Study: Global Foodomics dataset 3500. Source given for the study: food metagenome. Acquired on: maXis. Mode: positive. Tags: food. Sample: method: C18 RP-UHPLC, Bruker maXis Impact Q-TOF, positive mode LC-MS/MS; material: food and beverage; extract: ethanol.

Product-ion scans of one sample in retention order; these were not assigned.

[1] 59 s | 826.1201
624.029 [2]
623.034 [14]
622.028 [100]
206.100 [3]
205.097 [17]
203.053 [5]
189.072 [3]
188.070 [26]

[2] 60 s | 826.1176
644.020 [3]
624.033 [3]
623.033 [16]
622.028 [100]
621.914 [3]
206.097 [3]
205.095 [17]
203.053 [8]
189.073 [4]
188.070 [28]

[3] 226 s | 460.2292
426.229 [16]
408.215 [6]
394.189 [5]
312.119 [21]
299.114 [14]
282.110 [8]
256.092 [36]
222.094 [6]
185.081 [5]
184.073 [100]
104.105 [7]

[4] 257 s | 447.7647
446.208 [25]
445.205 [100]
335.099 [4]
334.076 [3]
333.078 [36]
313.161 [3]
177.111 [4]
166.089 [3]
147.071 [4]
133.084 [9]
102.068 [3]
89.059 [5]

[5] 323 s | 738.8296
576.267 [11]
557.102 [15]
539.087 [12]
524.136 [14]
523.128 [68]
497.080 [46]
488.739 [16]
488.233 [30]
479.232 [19]
461.125 [21]
458.216 [11]
423.080 [28]
347.090 [14]
331.108 [13]
269.064 [12]
169.049 [100]
145.046 [14]
139.036 [19]
127.037 [26]
109.027 [51]
85.027 [11]

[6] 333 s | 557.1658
285.075 [7]
184.076 [13]
178.058 [14]
177.055 [100]
169.050 [21]
146.031 [4]
145.030 [23]
104.107 [4]

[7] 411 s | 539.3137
539.310 [4]
537.302 [32]
502.331 [3]
484.254 [15]
483.248 [100]
473.198 [3]
439.219 [2]
337.272 [12]
337.197 [2]
184.070 [2]
146.981 [15]
104.107 [36]
86.096 [4]

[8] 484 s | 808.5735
808.571 [16]
790.556 [9]
651.462 [4]
185.074 [9]
184.073 [100]

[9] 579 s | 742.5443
739.514 [5]
603.531 [10]
602.526 [50]
601.519 [100]
600.430 [18]
599.503 [9]
599.428 [44]
397.376 [4]
339.283 [5]
308.291 [6]
291.212 [7]
265.254 [6]
263.233 [10]
233.175 [8]
175.132 [22]
162.908 [7]
157.113 [5]
121.100 [4]
117.092 [34]
115.075 [8]
108.086 [12]
99.080 [14]
87.045 [5]

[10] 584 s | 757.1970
737.501 [35]
679.459 [33]
622.423 [13]
621.420 [28]
563.376 [28]
554.370 [19]
525.355 [25]
505.333 [34]
496.330 [27]
467.813 [15]
467.310 [27]
447.294 [31]
438.792 [19]
438.289 [29]
409.264 [32]
389.254 [19]
380.247 [19]
371.243 [13]
351.222 [20]
291.215 [14]
233.174 [25]
215.144 [19]
186.123 [20]
184.072 [100]
175.132 [33]
157.120 [16]
117.090 [40]
99.079 [14]

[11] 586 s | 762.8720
737.496 [69]
679.459 [86]
621.419 [48]
583.390 [43]
563.380 [62]
554.869 [31]
554.370 [55]
525.855 [38]
525.349 [74]
505.334 [72]
496.331 [63]
467.807 [41]
467.310 [75]
448.300 [32]
447.291 [72]
438.285 [100]
409.770 [48]
409.268 [50]
389.252 [52]
380.245 [98]
233.173 [42]
186.123 [44]
184.075 [69]
175.133 [67]
157.107 [32]
137.104 [32]
117.091 [65]
99.079 [44]

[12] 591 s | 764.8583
764.858 [100]
737.508 [9]
679.459 [16]
621.416 [12]
583.396 [8]
563.377 [7]
554.874 [7]
554.371 [16]
525.849 [10]
525.350 [19]
505.334 [15]
496.830 [12]
496.327 [21]
467.808 [11]
467.308 [21]
447.291 [9]
438.790 [8]
438.284 [20]
409.770 [10]
409.266 [15]
389.250 [8]
380.246 [16]
342.218 [7]
313.198 [8]
233.174 [8]
215.141 [8]
186.123 [11]
117.090 [11]

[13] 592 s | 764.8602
764.861 [100]
738.510 [7]
737.506 [13]
680.466 [7]
679.458 [9]
621.420 [7]
583.390 [8]
563.376 [8]
554.875 [7]
554.364 [10]
525.852 [10]
525.348 [8]
505.335 [10]
496.829 [9]
496.329 [17]
467.806 [8]
467.309 [19]
447.293 [11]
438.785 [8]
438.286 [15]
409.267 [13]
389.250 [11]
380.248 [7]
186.125 [8]
175.134 [7]
157.123 [6]
157.103 [5]
117.090 [10]

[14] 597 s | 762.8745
738.509 [33]
737.501 [69]
679.462 [53]
621.417 [62]
612.416 [40]
583.392 [46]
563.378 [72]
554.874 [33]
554.375 [67]
525.852 [42]
525.350 [61]
505.334 [58]
496.831 [37]
496.329 [91]
467.812 [47]
467.310 [80]
447.291 [65]
438.790 [46]
438.288 [100]
409.269 [99]
389.251 [49]
380.247 [53]
331.211 [33]
233.175 [40]
186.124 [44]
184.073 [33]
175.134 [51]
117.091 [70]

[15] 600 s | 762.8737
737.500 [62]
679.463 [54]
621.417 [69]
583.896 [38]
583.393 [34]
563.375 [65]
554.879 [32]
554.371 [60]
525.852 [49]
525.351 [70]
505.331 [69]
496.833 [42]
496.330 [87]
467.809 [39]
467.309 [100]
447.293 [85]
438.788 [39]
438.287 [80]
409.768 [44]
409.264 [81]
389.252 [49]
380.245 [42]
342.222 [39]
233.176 [35]
186.124 [45]
175.132 [91]
157.121 [48]
117.090 [64]

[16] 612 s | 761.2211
737.503 [53]
679.460 [41]
621.418 [45]
612.915 [31]
612.413 [36]
583.392 [40]
563.378 [52]
554.874 [51]
554.373 [53]
525.853 [52]
525.350 [74]
505.337 [45]
496.830 [62]
496.330 [90]
467.810 [56]
467.306 [93]
447.294 [68]
439.293 [31]
438.790 [60]
438.288 [100]
409.769 [41]
409.267 [93]
389.252 [46]
380.749 [40]
380.246 [55]
351.223 [36]
175.132 [47]
117.090 [53]

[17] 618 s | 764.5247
764.524 [100]
737.505 [7]
679.461 [5]
621.419 [6]
563.378 [6]
554.873 [4]
554.372 [7]
525.853 [5]
525.349 [9]
505.333 [5]
496.832 [6]
496.331 [11]
467.815 [4]
467.309 [12]
447.289 [6]
438.287 [11]
409.768 [5]
409.267 [9]
389.249 [6]
380.245 [5]
371.240 [4]
351.226 [4]
233.177 [4]
186.124 [4]
175.133 [6]
157.122 [4]
117.091 [6]
99.080 [3]

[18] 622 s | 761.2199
737.502 [53]
679.461 [46]
621.421 [42]
583.393 [34]
563.377 [50]
554.874 [35]
554.373 [48]
525.852 [50]
525.353 [72]
505.340 [38]
497.330 [30]
496.830 [56]
496.329 [79]
468.311 [31]
467.809 [45]
467.308 [92]
447.293 [49]
438.790 [68]
438.288 [100]
409.769 [43]
409.267 [60]
389.250 [40]
380.748 [33]
380.244 [67]
233.176 [37]
175.134 [54]
117.090 [56]
99.080 [29]

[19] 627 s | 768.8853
766.214 [6]
765.861 [19]
765.531 [47]
765.195 [100]
764.857 [23]
738.501 [4]
737.503 [9]
679.453 [6]
621.424 [6]
563.361 [4]
505.341 [5]
447.292 [7]
389.253 [6]
233.176 [6]
224.170 [3]
215.146 [7]
195.148 [6]
186.125 [4]
184.071 [3]
175.131 [15]
166.129 [5]
157.121 [9]
137.106 [7]
133.089 [4]
117.090 [24]
115.075 [11]
108.086 [11]
99.082 [5]

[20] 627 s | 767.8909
766.200 [3]
765.863 [7]
765.529 [17]
765.192 [42]
764.859 [88]
764.621 [2]
764.525 [100]
764.191 [51]
679.464 [3]
621.417 [2]
505.337 [3]
389.251 [2]
233.177 [3]
175.132 [4]
157.124 [3]
117.090 [5]
115.075 [2]
108.086 [2]

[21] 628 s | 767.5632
765.862 [7]
765.534 [17]
765.194 [40]
764.860 [74]
764.525 [100]
764.189 [61]
679.465 [2]
563.373 [3]
233.176 [3]
175.132 [4]
166.127 [3]
137.107 [2]
117.091 [5]
115.074 [2]
108.086 [3]

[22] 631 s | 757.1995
737.503 [47]
679.463 [49]
621.421 [37]
583.391 [44]
563.375 [48]
554.872 [29]
554.373 [44]
525.854 [36]
525.350 [70]
505.335 [50]
496.829 [40]
496.327 [75]
467.813 [45]
467.310 [75]
447.290 [67]
438.789 [37]
438.288 [100]
409.266 [81]
389.250 [47]
380.247 [69]
351.225 [30]
233.174 [38]
186.123 [44]
175.133 [66]
157.104 [31]
117.091 [77]
108.086 [33]
99.081 [29]

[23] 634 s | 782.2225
737.500 [43]
680.467 [54]
679.457 [35]
621.415 [42]
563.382 [54]
525.860 [44]
525.351 [57]
505.328 [53]
496.829 [35]
496.330 [59]
467.809 [56]
467.312 [63]
447.296 [100]
438.293 [41]
409.264 [50]
389.252 [39]
351.727 [33]
351.226 [37]
331.214 [34]
244.167 [35]
233.175 [59]
186.125 [60]
184.072 [62]
175.131 [72]
157.123 [43]
117.091 [64]
108.085 [38]
99.081 [43]

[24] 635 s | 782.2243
737.506 [38]
679.461 [71]
621.420 [97]
583.398 [46]
563.377 [69]
554.367 [59]
525.850 [48]
525.353 [65]
505.336 [64]
496.829 [52]
496.330 [81]
467.310 [100]
448.302 [37]
438.792 [56]
438.290 [75]
409.769 [54]
409.264 [93]
389.256 [38]
380.246 [64]
351.223 [39]
233.172 [48]
184.073 [72]
175.131 [93]
157.120 [67]
157.103 [36]
117.091 [86]
115.075 [38]
108.082 [39]

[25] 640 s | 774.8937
737.498 [36]
679.461 [44]
621.420 [50]
583.392 [43]
563.375 [51]
554.373 [48]
525.854 [34]
525.351 [73]
505.333 [57]
496.831 [33]
496.330 [52]
467.810 [45]
467.309 [100]
447.294 [75]
438.787 [48]
438.289 [91]
409.770 [37]
409.268 [80]
389.251 [56]
380.245 [42]
233.175 [57]
186.124 [36]
175.133 [86]
157.121 [38]
157.103 [37]
117.091 [80]
115.075 [40]
99.081 [31]

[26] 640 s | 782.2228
737.505 [43]
679.459 [37]
621.424 [42]
601.517 [28]
583.398 [38]
563.379 [49]
554.370 [73]
525.856 [35]
525.348 [61]
505.335 [39]
496.823 [46]
496.328 [83]
467.309 [70]
447.293 [53]
438.793 [40]
438.287 [68]
409.265 [79]
389.252 [35]
380.245 [42]
351.224 [37]
339.290 [100]
337.275 [63]
313.200 [28]
233.172 [38]
186.123 [31]
184.073 [32]
175.132 [56]
117.091 [85]

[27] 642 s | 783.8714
783.872 [100]
737.499 [6]
679.459 [7]
621.417 [7]
583.898 [5]
583.392 [5]
563.377 [5]
554.371 [8]
525.854 [8]
525.352 [10]
505.334 [6]
496.833 [4]
496.331 [10]
468.312 [5]
467.810 [5]
467.309 [12]
447.294 [9]
438.788 [5]
438.287 [9]
409.762 [5]
409.268 [10]
389.252 [6]
380.747 [5]
380.244 [7]
233.175 [5]
186.125 [6]
175.131 [6]
117.090 [8]

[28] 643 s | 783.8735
783.873 [100]
737.502 [6]
679.457 [5]
621.415 [4]
563.375 [5]
554.875 [5]
554.374 [10]
525.850 [5]
525.349 [9]
505.340 [6]
496.833 [6]
496.330 [13]
467.810 [7]
467.308 [12]
447.294 [8]
438.788 [5]
438.288 [14]
409.266 [9]
389.253 [5]
380.749 [4]
380.247 [5]
351.222 [5]
233.174 [5]
186.123 [4]
184.074 [6]
175.132 [9]
157.120 [4]
117.090 [6]

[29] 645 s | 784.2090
784.207 [100]
738.507 [5]
737.506 [10]
679.459 [7]
621.421 [6]
612.411 [7]
583.892 [6]
583.388 [7]
563.376 [9]
554.874 [5]
554.371 [9]
525.850 [5]
525.349 [11]
505.330 [6]
496.832 [8]
496.329 [12]
467.813 [7]
467.309 [14]
447.293 [8]
438.791 [7]
438.290 [12]
409.267 [12]
389.249 [6]
380.247 [6]
351.225 [5]
186.124 [8]
175.135 [8]
117.090 [12]

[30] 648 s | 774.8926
737.500 [35]
679.460 [30]
621.421 [39]
583.393 [36]
563.376 [61]
554.873 [31]
554.372 [52]
525.853 [34]
525.350 [74]
505.335 [59]
496.829 [50]
496.330 [76]
467.811 [52]
467.309 [90]
447.294 [77]
438.789 [41]
438.288 [100]
409.768 [41]
409.267 [89]
389.253 [44]
380.246 [45]
313.198 [29]
233.174 [35]
186.125 [39]
175.131 [65]
157.121 [37]
157.103 [29]
117.091 [79]

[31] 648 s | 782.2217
737.507 [62]
679.461 [56]
621.419 [49]
583.393 [43]
563.379 [40]
554.871 [31]
554.369 [46]
525.851 [39]
525.352 [73]
505.335 [59]
496.829 [38]
496.328 [76]
467.810 [45]
467.307 [99]
447.292 [57]
438.789 [36]
438.290 [100]
409.770 [34]
409.267 [66]
389.253 [45]
380.246 [51]
371.241 [29]
337.273 [83]
233.175 [45]
186.123 [50]
175.133 [65]
157.122 [38]
117.091 [65]

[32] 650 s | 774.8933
737.501 [42]
679.460 [42]
621.418 [46]
612.415 [32]
583.392 [39]
563.377 [58]
554.369 [44]
525.851 [34]
525.349 [55]
505.335 [53]
496.830 [30]
496.329 [77]
467.809 [51]
467.308 [100]
447.293 [69]
438.789 [39]
438.287 [95]
409.769 [31]
409.267 [81]
389.251 [47]
380.246 [68]
351.224 [30]
233.175 [40]
186.124 [53]
175.132 [66]
157.122 [34]
117.090 [75]
115.076 [29]

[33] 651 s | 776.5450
737.501 [42]
679.462 [47]
621.419 [48]
612.414 [33]
583.391 [40]
563.376 [58]
554.876 [31]
554.371 [54]
525.853 [36]
525.351 [64]
505.336 [65]
496.830 [46]
496.330 [79]
467.811 [53]
467.308 [100]
447.293 [84]
438.788 [39]
438.288 [81]
409.769 [33]
409.266 [74]
389.251 [54]
380.245 [52]
233.175 [42]
186.123 [36]
175.132 [63]
157.121 [32]
157.103 [32]
117.090 [81]

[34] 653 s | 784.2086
784.208 [100]
737.506 [11]
679.461 [8]
621.418 [8]
612.411 [6]
583.894 [6]
583.389 [6]
563.377 [7]
554.875 [7]
554.371 [10]
525.854 [9]
525.351 [12]
505.332 [7]
496.834 [9]
496.330 [13]
467.810 [9]
467.309 [16]
447.292 [9]
438.789 [8]
438.288 [14]
409.768 [6]
409.266 [13]
389.250 [6]
380.245 [8]
186.124 [7]
175.133 [7]
157.121 [5]
117.091 [9]

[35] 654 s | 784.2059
784.207 [100]
737.504 [9]
679.461 [8]
621.416 [7]
612.415 [5]
583.893 [5]
583.393 [7]
563.375 [6]
554.875 [6]
554.372 [11]
525.851 [8]
525.350 [14]
505.334 [9]
496.829 [9]
496.331 [16]
467.810 [9]
467.307 [17]
447.293 [10]
438.788 [7]
438.287 [17]
409.769 [7]
409.267 [13]
389.251 [9]
380.244 [8]
351.225 [6]
186.123 [6]
175.133 [6]
117.090 [10]

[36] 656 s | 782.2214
737.501 [53]
679.460 [52]
621.417 [45]
612.415 [29]
583.895 [25]
583.390 [38]
563.377 [44]
554.873 [40]
554.371 [58]
525.852 [30]
525.351 [67]
505.334 [48]
496.833 [43]
496.331 [72]
467.812 [41]
467.307 [100]
447.293 [60]
438.790 [33]
438.288 [81]
409.768 [33]
409.267 [78]
389.252 [44]
380.244 [49]
233.173 [36]
186.123 [36]
175.133 [36]
157.121 [24]
117.091 [62]

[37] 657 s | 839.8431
785.208 [5]
784.879 [14]
784.541 [36]
784.207 [71]
783.872 [100]
783.711 [3]
783.539 [85]
496.332 [3]
467.306 [2]
307.261 [2]

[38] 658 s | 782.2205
737.503 [65]
679.461 [60]
621.416 [45]
612.413 [30]
583.892 [28]
583.391 [43]
563.377 [54]
554.873 [30]
554.371 [69]
525.854 [47]
525.350 [73]
505.335 [51]
496.831 [50]
496.328 [100]
467.811 [41]
467.307 [85]
447.292 [68]
438.789 [47]
438.287 [96]
409.768 [36]
409.268 [67]
389.252 [39]
380.245 [47]
233.174 [36]
215.144 [30]
186.124 [44]
175.133 [44]
117.090 [53]

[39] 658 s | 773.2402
737.501 [55]
679.457 [58]
621.419 [52]
583.393 [42]
563.376 [61]
554.371 [63]
525.853 [38]
525.351 [79]
505.335 [73]
496.830 [47]
496.330 [90]
467.808 [48]
467.308 [98]
447.293 [99]
438.790 [40]
438.288 [91]
409.267 [72]
389.250 [68]
380.244 [55]
351.224 [35]
233.174 [62]
186.124 [50]
175.133 [90]
157.122 [40]
117.090 [100]
115.075 [42]
108.086 [51]
99.080 [35]

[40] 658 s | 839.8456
785.213 [5]
784.875 [17]
784.541 [36]
784.206 [75]
784.104 [2]
783.872 [100]
783.537 [76]
467.315 [2]
438.286 [2]
307.263 [3]

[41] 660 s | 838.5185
785.534 [2]
785.201 [6]
784.876 [13]
784.540 [39]
784.207 [75]
783.871 [100]
783.536 [67]
783.459 [3]
612.409 [2]
583.387 [2]
447.293 [2]
307.258 [4]

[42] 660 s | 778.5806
737.501 [38]
679.461 [34]
641.433 [27]
621.419 [34]
612.412 [28]
583.393 [39]
563.376 [38]
554.873 [33]
554.371 [58]
525.853 [41]
525.350 [75]
505.335 [43]
496.832 [44]
496.330 [90]
467.810 [48]
467.309 [100]
447.293 [54]
438.790 [50]
438.288 [85]
409.769 [38]
409.266 [85]
389.251 [40]
380.246 [57]
351.225 [25]
233.175 [25]
186.123 [30]
175.132 [36]
117.091 [47]

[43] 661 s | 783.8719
783.872 [100]
737.502 [9]
679.461 [6]
621.418 [5]
612.413 [4]
583.896 [4]
583.392 [7]
563.377 [6]
554.874 [4]
554.372 [9]
525.853 [6]
525.351 [10]
505.336 [6]
496.832 [7]
496.330 [11]
467.812 [5]
467.309 [12]
447.293 [8]
438.791 [6]
438.288 [12]
409.770 [5]
409.268 [10]
389.251 [5]
380.246 [7]
233.175 [4]
186.124 [5]
175.132 [6]
117.091 [7]

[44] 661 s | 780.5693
737.504 [42]
679.461 [42]
621.420 [40]
612.414 [30]
583.896 [34]
583.392 [40]
563.377 [35]
554.874 [39]
554.370 [58]
525.852 [52]
525.351 [76]
505.337 [41]
496.833 [60]
496.330 [87]
467.810 [61]
467.308 [100]
447.292 [50]
438.789 [61]
438.287 [84]
409.768 [45]
409.267 [70]
389.251 [41]
380.246 [54]
351.225 [36]
233.175 [30]
186.124 [36]
175.131 [30]
117.091 [47]

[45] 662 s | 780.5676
737.504 [43]
679.459 [37]
621.419 [37]
612.413 [28]
583.894 [34]
583.392 [47]
563.376 [37]
554.871 [41]
554.373 [56]
525.852 [48]
525.350 [76]
505.334 [38]
496.831 [54]
496.329 [84]
467.810 [61]
467.309 [100]
447.293 [50]
438.789 [50]
438.287 [96]
409.769 [46]
409.266 [78]
389.250 [37]
380.748 [30]
380.245 [57]
351.225 [26]
186.123 [28]
175.132 [34]
117.091 [44]

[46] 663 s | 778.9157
737.503 [36]
679.461 [31]
621.419 [25]
612.916 [22]
612.413 [27]
583.894 [22]
583.392 [40]
563.377 [32]
554.874 [37]
554.372 [59]
525.854 [43]
525.352 [76]
505.336 [39]
496.831 [45]
496.330 [89]
467.811 [47]
467.309 [100]
447.294 [48]
438.790 [41]
438.288 [87]
409.769 [33]
409.268 [80]
389.251 [35]
380.245 [55]
351.224 [22]
186.124 [32]
175.132 [32]
117.091 [31]

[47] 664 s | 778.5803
737.502 [42]
679.461 [35]
621.418 [37]
612.414 [31]
583.895 [29]
583.392 [41]
563.376 [37]
554.873 [32]
554.371 [59]
525.853 [41]
525.350 [73]
505.334 [45]
496.831 [53]
496.329 [88]
467.811 [53]
467.308 [100]
447.293 [54]
438.790 [45]
438.287 [93]
409.768 [36]
409.267 [81]
389.251 [44]
380.246 [55]
351.224 [28]
233.175 [28]
186.123 [35]
175.132 [36]
117.090 [43]

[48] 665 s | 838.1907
795.543 [2]
785.217 [6]
784.874 [16]
784.542 [30]
784.207 [64]
783.872 [100]
783.537 [64]
496.327 [2]
409.270 [3]
307.265 [3]

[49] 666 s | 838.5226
785.540 [2]
785.205 [6]
784.876 [12]
784.539 [37]
784.205 [75]
784.116 [2]
783.873 [100]
783.538 [75]
496.329 [2]
186.123 [3]
117.089 [2]

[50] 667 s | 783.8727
783.872 [100]
737.503 [7]
679.460 [5]
621.418 [5]
612.414 [3]
583.894 [3]
583.393 [6]
563.378 [4]
554.872 [4]
554.372 [7]
525.853 [5]
525.349 [8]
505.334 [5]
496.832 [5]
496.329 [11]
467.810 [5]
467.309 [10]
447.293 [6]
438.787 [5]
438.287 [11]
409.768 [3]
409.267 [7]
389.251 [4]
380.246 [6]
351.223 [4]
186.124 [4]
175.132 [4]
117.090 [4]

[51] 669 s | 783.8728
783.871 [100]
737.502 [7]
679.461 [6]
621.419 [4]
612.412 [4]
583.894 [3]
583.393 [5]
563.377 [4]
554.873 [5]
554.373 [7]
525.854 [5]
525.349 [8]
505.335 [5]
496.831 [5]
496.329 [10]
467.810 [5]
467.308 [11]
447.292 [6]
438.789 [5]
438.288 [10]
409.768 [3]
409.266 [9]
389.251 [4]
380.245 [6]
351.224 [5]
186.124 [4]
175.132 [4]
117.090 [5]
